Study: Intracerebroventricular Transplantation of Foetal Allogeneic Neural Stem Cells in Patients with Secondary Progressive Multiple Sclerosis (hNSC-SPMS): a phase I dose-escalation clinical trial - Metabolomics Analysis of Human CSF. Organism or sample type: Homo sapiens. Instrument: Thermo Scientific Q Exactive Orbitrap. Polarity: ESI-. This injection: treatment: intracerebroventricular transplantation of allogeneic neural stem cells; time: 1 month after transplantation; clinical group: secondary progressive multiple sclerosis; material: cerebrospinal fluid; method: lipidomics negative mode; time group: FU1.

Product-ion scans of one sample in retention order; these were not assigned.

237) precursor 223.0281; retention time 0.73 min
(59.0124, 4%)
(72.9315, 1%)
(74.9893, 5%)
(92.9998, 4%)
(141.0162, 1%)
(149.0088, 4%)
(206.9964, 2%)
(223.0279, 100%)

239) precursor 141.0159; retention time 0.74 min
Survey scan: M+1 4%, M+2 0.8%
(59.0124, 100%)

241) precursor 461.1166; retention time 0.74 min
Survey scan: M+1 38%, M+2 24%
(54.9518, 4%)
(89.0415, 87%)
(90.0230, 4%)
(92.8800, 4%)
(237.0844, 5%)
(256.1499, 6%)
(281.0145, 29%)
(282.9956, 11%)
(339.0025, 18%)
(371.0660, 100%)
(445.0866, 13%)

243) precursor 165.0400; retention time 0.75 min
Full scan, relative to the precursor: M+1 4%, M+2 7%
(74.9893, 5%)
(91.0207, 4%)
(93.0000, 5%)
(149.0085, 100%)
(165.0399, 17%)

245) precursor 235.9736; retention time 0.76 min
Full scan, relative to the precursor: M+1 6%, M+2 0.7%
(59.0124, 100%)
(88.8926, 3%)
(191.9834, 6%)
(208.9499, 6%)

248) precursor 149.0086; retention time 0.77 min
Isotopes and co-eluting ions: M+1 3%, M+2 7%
(64.0290, 5%)
(65.0131, 19%)
(65.0318, 4%)
(65.9970, 16%)
(67.0286, 9%)
(74.9894, 6%)
(85.9932, 5%)
(91.0289, 13%)
(131.0601, 12%)
(149.0085, 100%)

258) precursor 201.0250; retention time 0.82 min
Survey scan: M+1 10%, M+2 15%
(59.0124, 100%)
(157.0348, 5%)
(159.0140, 6%)
(201.0250, 11%)

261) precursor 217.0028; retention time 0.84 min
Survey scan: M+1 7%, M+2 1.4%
(59.0124, 100%)
(174.9916, 41%)
(217.0023, 16%)

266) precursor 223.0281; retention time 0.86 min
(59.0123, 3%)
(74.9893, 5%)
(92.9998, 4%)
(127.0192, 1%)
(149.0088, 4%)
(187.9305, 1%)
(206.9970, 3%)
(223.0280, 100%)

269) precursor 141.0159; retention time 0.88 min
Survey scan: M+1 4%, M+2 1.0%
(59.0124, 100%)

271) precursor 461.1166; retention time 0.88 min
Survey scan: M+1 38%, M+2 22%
(89.0414, 91%)
(281.0146, 29%)
(282.9945, 9%)
(323.1698, 5%)
(339.0054, 14%)
(355.0339, 7%)
(371.0661, 100%)
(445.0858, 8%)

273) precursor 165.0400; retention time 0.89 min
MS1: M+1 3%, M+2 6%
(74.9895, 5%)
(91.0208, 4%)
(93.0000, 7%)
(149.0085, 100%)
(165.0400, 16%)
